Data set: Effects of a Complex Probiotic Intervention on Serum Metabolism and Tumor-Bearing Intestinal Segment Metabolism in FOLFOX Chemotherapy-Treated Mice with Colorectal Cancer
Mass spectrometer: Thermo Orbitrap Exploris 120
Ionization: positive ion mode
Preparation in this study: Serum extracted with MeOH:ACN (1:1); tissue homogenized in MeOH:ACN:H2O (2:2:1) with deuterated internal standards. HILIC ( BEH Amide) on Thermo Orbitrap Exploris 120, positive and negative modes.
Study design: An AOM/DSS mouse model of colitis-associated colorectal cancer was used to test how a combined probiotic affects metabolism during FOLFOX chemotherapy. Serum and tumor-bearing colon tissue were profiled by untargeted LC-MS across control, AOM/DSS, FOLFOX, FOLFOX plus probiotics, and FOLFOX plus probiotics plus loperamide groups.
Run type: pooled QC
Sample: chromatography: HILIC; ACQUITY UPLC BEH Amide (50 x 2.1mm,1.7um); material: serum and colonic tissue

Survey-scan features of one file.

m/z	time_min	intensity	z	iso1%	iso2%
79.452	1.10	4.3e5	-	-	-
90.091	1.10	3.8e5	-	-	-
718.021	1.10	3.3e5	-	-	-
267.058	1.10	3.0e5	-	-	-
236.113	1.11	1.7e6	1	12	-
204.086	1.11	1.2e6	1	8	-
735.993	1.11	6.0e5	-	-	-
186.076	1.11	4.8e5	-	-	-
410.326	1.11	3.0e5	1	27	-
720.018	1.11	2.7e5	-	-	-
745.092	1.11	2.5e5	-	-	-
340.047	1.12	2.4e6	-	-	-
285.047	1.12	2.4e6	-	-	-
177.043	1.12	2.0e6	-	-	-
179.040	1.12	2.0e6	-	-	-
113.034	1.12	1.9e6	1	4	-
245.076	1.12	1.6e6	1	9	-
336.053	1.12	1.6e6	-	-	-
342.044	1.12	1.0e6	-	-	-
499.057	1.12	7.0e5	-	-	-
181.037	1.12	6.5e5	-	-	-
660.063	1.12	5.6e5	-	-	-
501.054	1.12	5.3e5	-	-	-
497.060	1.12	5.3e5	-	-	-
662.060	1.12	5.1e5	-	-	-
262.103	1.12	4.0e5	-	-	-
551.061	1.12	3.6e5	-	-	-
286.103	1.12	2.9e5	-	-	-
442.059	1.12	2.4e5	-	-	-
232.044	1.12	2.4e5	-	-	-
338.050	1.13	3.0e6	-	-	-
707.075	1.13	1.8e6	1	7	-
287.044	1.13	1.5e6	-	-	-
283.050	1.13	1.4e6	-	-	-
721.054	1.13	1.0e6	-	-	-
446.053	1.13	8.3e5	-	-	-
79.230	1.13	8.2e5	-	-	-
444.056	1.13	7.0e5	-	-	-
79.008	1.13	6.9e5	-	-	-
79.452	1.13	6.3e5	-	-	-
552.059	1.13	5.9e5	-	-	-
658.066	1.13	5.9e5	-	-	-
391.053	1.13	5.8e5	-	-	-
554.057	1.13	5.6e5	1	48	32
393.050	1.13	5.4e5	-	-	-
553.058	1.13	5.1e5	-	-	-
289.041	1.13	4.8e5	-	-	-
448.050	1.13	4.7e5	-	-	-
607.060	1.13	4.6e5	1	29	63
605.062	1.13	4.0e5	1	51	-
79.674	1.13	3.4e5	-	-	-
656.069	1.13	3.4e5	-	-	-
78.786	1.13	3.3e5	-	-	-
550.062	1.13	3.3e5	-	-	-
875.071	1.13	3.3e5	-	-	-
723.052	1.13	2.7e5	-	-	-
389.056	1.13	2.4e5	-	-	-
222.097	1.14	3.4e5	-	-	-
395.047	1.14	3.0e5	-	-	-
257.113	1.19	4.1e5	-	-	-
210.134	1.20	9.7e5	-	-	-
551.320	1.20	5.1e5	1	25	-
1188.096	1.20	3.0e5	-	-	-
260.053	1.20	2.6e5	-	-	-
361.991	1.20	2.5e5	-	-	-
1198.082	1.21	5.4e5	-	-	-
244.079	1.21	3.1e5	-	-	-
529.338	1.22	2.4e6	1	32	5
1192.091	1.22	7.8e5	1	30	108
573.337	1.22	4.4e5	-	-	-
178.072	1.22	3.6e5	-	-	-
251.101	1.22	3.1e5	-	-	-
566.381	1.22	2.4e5	-	-	-
311.040	1.23	8.7e5	1	17	-
636.423	1.23	8.6e5	1	31	-
115.063	1.23	6.9e5	-	-	-
227.125	1.23	4.9e5	-	-	-
110.035	1.23	4.8e5	-	-	-
1190.094	1.23	4.7e5	-	-	-
648.423	1.23	4.4e5	1	34	-
200.078	1.23	3.1e5	-	-	-
119.035	1.24	1.8e6	1	8	-
154.072	1.24	5.5e5	-	-	-
181.009	1.24	4.9e5	-	-	-
196.984	1.24	4.9e5	-	-	-
652.337	1.24	4.3e5	1	50	-
552.269	1.24	2.9e5	-	-	-
212.957	1.24	2.8e5	-	-	-
567.142	1.24	2.7e5	-	-	-
175.999	1.24	2.6e5	-	-	-
584.472	1.24	2.4e5	-	-	-
404.142	1.25	3.0e6	1	21	4
1196.086	1.25	8.3e5	-	-	-
227.970	1.25	3.5e5	-	-	-
160.061	1.25	2.9e5	-	-	-
568.243	1.25	2.9e5	-	-	-
596.334	1.25	2.8e5	1	40	-
873.074	1.26	4.6e5	-	-	-
819.072	1.26	2.5e5	-	-	-
248.124	1.28	9.4e5	1	11	-
286.080	1.28	5.0e5	-	-	-
137.017	1.28	2.7e5	-	-	-
137.006	1.29	3.4e5	-	-	-
874.072	1.30	4.1e5	-	-	-
871.077	1.30	2.4e5	-	-	-
180.032	1.34	2.0e6	-	-	-
337.237	1.34	2.6e5	-	-	-
331.205	1.35	1.9e6	1	18	-
572.334	1.35	1.4e6	-	-	-
733.995	1.35	7.5e5	-	-	-
741.098	1.35	6.1e5	-	-	-
731.999	1.35	6.0e5	-	-	-
735.993	1.35	5.8e5	-	-	-
737.990	1.35	4.8e5	-	-	-
743.095	1.35	4.7e5	-	-	-
739.100	1.35	4.4e5	-	-	-
718.021	1.35	3.7e5	-	-	-
730.002	1.35	3.3e5	-	-	-
716.024	1.35	3.2e5	-	-	-
137.027	1.35	3.2e5	-	-	-
183.100	1.35	2.9e5	-	-	-
394.147	1.35	2.8e5	-	-	-
720.019	1.35	2.5e5	-	-	-
737.102	1.35	2.4e5	-	-	-
482.421	1.36	1.6e6	1	34	-
558.318	1.36	1.2e6	1	29	-
162.066	1.36	1.0e6	-	-	-
240.232	1.36	8.5e5	-	-	-
297.126	1.36	7.0e5	-	-	-
248.124	1.36	7.0e5	-	-	-
556.302	1.36	6.3e5	-	-	-
241.129	1.36	6.2e5	-	-	-
620.392	1.36	6.1e5	-	-	-
550.350	1.36	5.8e5	1	37	-
258.108	1.36	5.2e5	-	-	-
110.071	1.36	4.6e5	-	-	-
286.080	1.36	4.4e5	-	-	-
256.069	1.36	3.9e5	-	-	-
415.208	1.36	3.8e5	-	-	-
218.113	1.36	3.7e5	-	-	-
196.983	1.36	3.6e5	-	-	-
220.096	1.36	3.5e5	-	-	-
240.095	1.36	3.1e5	-	-	-
634.407	1.36	2.9e5	1	45	-
143.082	1.36	2.9e5	-	-	-
725.528	1.36	2.4e5	-	-	-
752.557	1.36	2.4e5	-	-	-
139.050	1.38	2.1e6	-	-	-
120.055	1.38	7.4e5	-	-	-
504.404	1.38	7.0e5	1	37	-
121.039	1.38	5.9e5	-	-	-
576.269	1.38	5.3e5	-	-	-
592.243	1.38	4.2e5	1	29	-
748.527	1.38	4.1e5	1	53	-
181.009	1.38	3.7e5	-	-	-
466.389	1.38	3.5e5	1	35	-
652.337	1.39	2.6e6	1	33	10
258.144	1.39	2.1e6	1	14	-
480.404	1.39	1.9e6	1	33	-
552.269	1.39	1.1e6	1	39	-
561.356	1.39	9.7e5	1	35	-
128.143	1.39	7.5e5	-	-	-
548.334	1.39	5.0e5	1	34	-
352.165	1.39	4.7e5	-	-	-
674.319	1.39	4.5e5	1	33	-
170.092	1.39	3.8e5	-	-	-
576.237	1.39	3.7e5	-	-	-
768.590	1.39	3.2e5	1	50	-
832.582	1.39	3.0e5	1	56	-
464.373	1.39	2.7e5	-	-	-
167.081	1.39	2.5e5	-	-	-
516.299	1.40	1.4e6	1	28	-
554.255	1.40	1.3e6	1	25	-
538.280	1.40	1.3e6	1	35	-
498.288	1.40	7.9e5	1	30	-
416.300	1.40	5.1e5	-	-	-
481.281	1.40	3.5e5	-	-	-
156.984	1.40	3.1e5	-	-	-
341.243	1.40	2.7e5	-	-	-
456.405	1.41	3.5e6	1	30	6
476.373	1.41	3.2e6	1	29	-
524.334	1.41	5.9e5	1	30	-
330.111	1.41	4.8e5	-	-	-
99.055	1.41	4.7e5	-	-	-
226.082	1.42	2.7e6	1	12	-
531.310	1.42	1.8e6	1	26	-
478.389	1.42	1.0e6	1	33	-
514.283	1.42	5.7e5	1	36	-
362.120	1.42	5.3e5	-	-	-
253.093	1.42	4.0e5	-	-	-
650.321	1.42	3.7e5	1	36	-
227.139	1.42	2.8e5	-	-	-
472.342	1.43	1.4e6	1	33	-
568.243	1.43	9.1e5	1	30	-
275.075	1.43	6.0e5	-	-	-
264.038	1.43	4.3e5	-	-	-
162.058	1.43	4.1e5	-	-	-
302.088	1.43	4.1e5	-	-	-
750.542	1.43	4.1e5	-	-	-
536.264	1.43	3.6e5	-	-	-
552.239	1.43	3.6e5	-	-	-
804.551	1.43	3.1e5	-	-	-
127.123	1.43	2.9e5	-	-	-
563.265	1.43	2.6e5	-	-	-
83.060	1.44	2.5e6	-	-	-
508.303	1.44	2.3e6	1	30	7
291.049	1.44	1.6e6	1	12	-
440.373	1.44	9.8e5	1	29	-
623.411	1.44	6.5e5	-	-	-
257.124	1.44	5.9e5	-	-	-
474.358	1.44	5.6e5	1	32	-
296.100	1.44	5.3e5	-	-	-
409.198	1.44	5.0e5	1	29	-
231.058	1.44	4.1e5	-	-	-
393.224	1.44	4.1e5	-	-	-
248.064	1.44	3.7e5	-	-	-
438.357	1.44	3.5e5	1	32	-
820.525	1.44	3.2e5	1	47	-
578.271	1.45	7.2e5	1	34	-
724.527	1.45	5.5e5	-	-	-
602.272	1.45	3.9e5	1	34	-
546.259	1.45	2.5e5	-	-	-
334.100	1.46	6.7e5	-	-	-
442.389	1.46	6.1e5	1	32	-
264.053	1.46	4.3e5	-	-	-
156.040	1.46	3.9e5	-	-	-
280.126	1.46	3.3e5	-	-	-
327.106	1.46	3.1e5	-	-	-
426.326	1.46	2.9e5	-	-	-
528.270	1.46	2.8e5	-	-	-
236.018	1.46	2.7e5	-	-	-
622.407	1.47	1.9e6	-	-	-
369.116	1.47	5.8e5	-	-	-
317.189	1.47	5.5e5	-	-	-
289.150	1.47	4.9e5	-	-	-
140.118	1.47	4.6e5	-	-	-
122.081	1.47	4.6e5	-	-	-
190.050	1.47	4.5e5	-	-	-
125.071	1.47	3.8e5	-	-	-
306.964	1.47	3.7e5	-	-	-
365.134	1.47	3.6e5	-	-	-
798.539	1.47	3.4e5	1	45	-
331.161	1.47	3.3e5	-	-	-
97.039	1.47	3.2e5	-	-	-
290.991	1.47	2.9e5	-	-	-
361.991	1.47	2.6e5	-	-	-
454.273	1.47	2.4e5	-	-	-
506.287	1.49	8.9e5	1	29	-
482.288	1.49	6.3e5	1	28	-
470.326	1.49	5.3e5	1	29	-
780.551	1.49	5.1e5	-	-	-
74.060	1.49	4.0e5	-	-	-
353.143	1.49	3.6e5	-	-	-
494.361	1.49	3.0e5	-	-	-
341.122	1.50	3.7e5	-	-	-
112.896	1.50	3.6e5	-	-	-
381.224	1.50	3.4e5	-	-	-
796.524	1.50	3.4e5	1	51	-
303.165	1.50	2.8e5	-	-	-
325.148	1.50	2.5e5	-	-	-
451.361	1.51	1.3e6	-	-	-
165.065	1.51	4.5e5	-	-	-
538.350	1.51	3.6e5	-	-	-
105.066	1.51	3.1e5	-	-	-
80.948	1.51	2.9e5	-	-	-
764.522	1.51	2.5e5	-	-	-
96.922	1.52	4.4e5	-	-	-
100.039	1.52	2.8e5	-	-	-
412.342	1.53	9.2e5	1	34	-
446.326	1.53	8.4e5	-	-	-
240.068	1.53	2.6e5	-	-	-
164.057	1.54	1.0e6	-	-	-
155.054	1.55	3.6e6	1	3	-
171.028	1.55	1.4e6	-	-	-
271.092	1.55	9.5e5	-	-	-
90.066	1.55	5.4e5	-	-	-
576.236	1.55	2.7e5	-	-	-
616.359	1.55	2.6e5	-	-	-
468.345	1.55	2.4e5	-	-	-
265.154	1.56	3.2e6	1	14	-
414.357	1.56	2.8e6	1	27	-
533.325	1.56	2.2e6	1	32	5
480.276	1.56	1.3e6	1	28	-
516.299	1.56	9.4e5	1	29	-
538.280	1.56	8.7e5	1	31	-
554.254	1.56	7.0e5	1	23	-
400.369	1.56	6.1e5	-	-	-
421.247	1.56	5.6e5	-	-	-
657.290	1.56	3.6e5	-	-	-
561.356	1.56	3.3e5	1	30	-
447.330	1.56	3.0e5	-	-	-
217.911	1.56	2.8e5	-	-	-
632.332	1.56	2.6e5	-	-	-
263.142	1.57	3.1e6	1	13	5
594.376	1.57	2.5e6	1	34	-
608.392	1.57	9.5e5	1	38	-
143.995	1.57	4.8e5	-	-	-
185.963	1.57	4.8e5	-	-	-
201.937	1.57	4.7e5	-	-	-
123.988	1.57	4.6e5	-	-	-
376.189	1.57	4.2e5	-	-	-
149.071	1.57	3.6e5	-	-	-
235.111	1.57	3.2e5	-	-	-
216.097	1.57	3.1e5	-	-	-
113.046	1.57	3.0e5	-	-	-
478.330	1.57	2.6e5	-	-	-
678.434	1.57	2.5e5	-	-	-
136.062	1.59	3.0e6	-	-	-
108.055	1.59	2.3e6	1	6	-
422.326	1.59	1.0e6	1	30	-
196.083	1.59	4.4e5	-	-	-
336.101	1.60	2.0e6	1	17	-
318.181	1.60	7.5e5	1	24	-
210.079	1.60	4.4e5	-	-	-
225.090	1.61	2.0e6	-	-	-
835.664	1.61	1.1e6	1	45	16
293.059	1.61	1.0e6	-	-	-
807.636	1.61	8.3e5	1	59	-
182.048	1.61	7.0e5	-	-	-
124.024	1.61	6.5e5	-	-	-
186.112	1.61	3.9e5	-	-	-
350.086	1.61	3.8e5	-	-	-
244.129	1.61	3.4e5	-	-	-
357.347	1.61	3.4e5	-	-	-
245.034	1.61	2.9e5	-	-	-
229.060	1.61	2.5e5	-	-	-
312.130	1.62	2.7e6	1	11	-
849.624	1.62	9.9e5	1	52	-
180.088	1.62	8.1e5	-	-	-
851.638	1.62	6.6e5	1	48	17
130.159	1.62	4.1e5	-	-	-
590.455	1.62	3.6e5	-	-	-
831.634	1.62	3.3e5	1	54	-
219.076	1.62	3.1e5	-	-	-
107.967	1.62	2.4e5	-	-	-
809.652	1.63	3.7e6	1	56	-
833.650	1.63	1.4e6	1	51	-
163.050	1.63	7.4e5	-	-	-
90.186	1.63	6.3e5	-	-	-
799.668	1.63	6.0e5	1	54	-
384.310	1.63	4.7e5	1	26	-
184.003	1.63	3.8e5	-	-	-
452.314	1.63	3.7e5	-	-	-
805.620	1.63	3.4e5	1	62	-
90.410	1.63	3.1e5	-	-	-
90.297	1.63	2.8e5	-	-	-
168.025	1.63	2.6e5	-	-	-
386.326	1.64	3.7e6	1	25	3
785.652	1.64	3.2e6	1	48	15
396.311	1.64	1.4e6	1	24	-
394.295	1.64	7.7e5	1	26	-
335.127	1.64	7.6e5	-	-	-
464.386	1.64	6.5e5	1	36	-
286.089	1.64	5.3e5	-	-	-
302.063	1.64	4.5e5	-	-	-
581.364	1.64	4.5e5	-	-	-
797.654	1.64	2.8e5	1	70	-
118.032	1.65	9.4e5	-	-	-
380.185	1.65	7.3e5	-	-	-
227.114	1.65	5.9e5	-	-	-
408.215	1.65	2.7e5	-	-	-
744.551	1.65	2.6e5	1	43	-
783.637	1.66	3.5e6	1	47	-
779.605	1.66	5.0e5	1	49	-
187.053	1.66	3.9e5	-	-	-
281.098	1.66	3.8e5	-	-	-
320.097	1.66	3.4e5	-	-	-
418.316	1.66	2.4e5	-	-	-
358.295	1.67	9.7e5	1	24	-
259.103	1.67	8.1e5	-	-	-
102.091	1.67	6.1e5	-	-	-
336.070	1.67	5.6e5	-	-	-
781.621	1.67	4.7e5	1	52	-
638.438	1.67	3.4e5	-	-	-
416.300	1.67	3.3e5	-	-	-
795.575	1.67	3.0e5	1	62	-
650.402	1.67	2.9e5	-	-	-
382.295	1.67	2.6e5	-	-	-
580.360	1.69	1.3e6	-	-	-
392.279	1.69	1.1e6	1	26	-
115.086	1.69	9.3e5	-	-	-
132.102	1.69	8.8e5	-	-	-
562.422	1.69	7.5e5	1	29	-
753.590	1.69	6.7e5	1	56	-
769.560	1.69	6.5e5	-	-	-
415.291	1.69	3.6e5	-	-	-
546.391	1.69	3.6e5	-	-	-
128.082	1.69	3.3e5	-	-	-
755.607	1.69	3.2e5	-	-	-
826.506	1.69	3.0e5	-	-	-
810.531	1.69	3.0e5	-	-	-
727.566	1.70	1.5e6	1	32	-
548.407	1.70	1.5e6	1	37	-
77.951	1.70	1.2e6	-	-	-
751.572	1.70	1.1e6	1	59	-
536.406	1.70	7.6e5	1	26	-
743.605	1.70	5.7e5	1	43	-
329.316	1.70	5.6e5	-	-	-
436.355	1.70	5.5e5	-	-	-
126.066	1.70	5.4e5	-	-	-
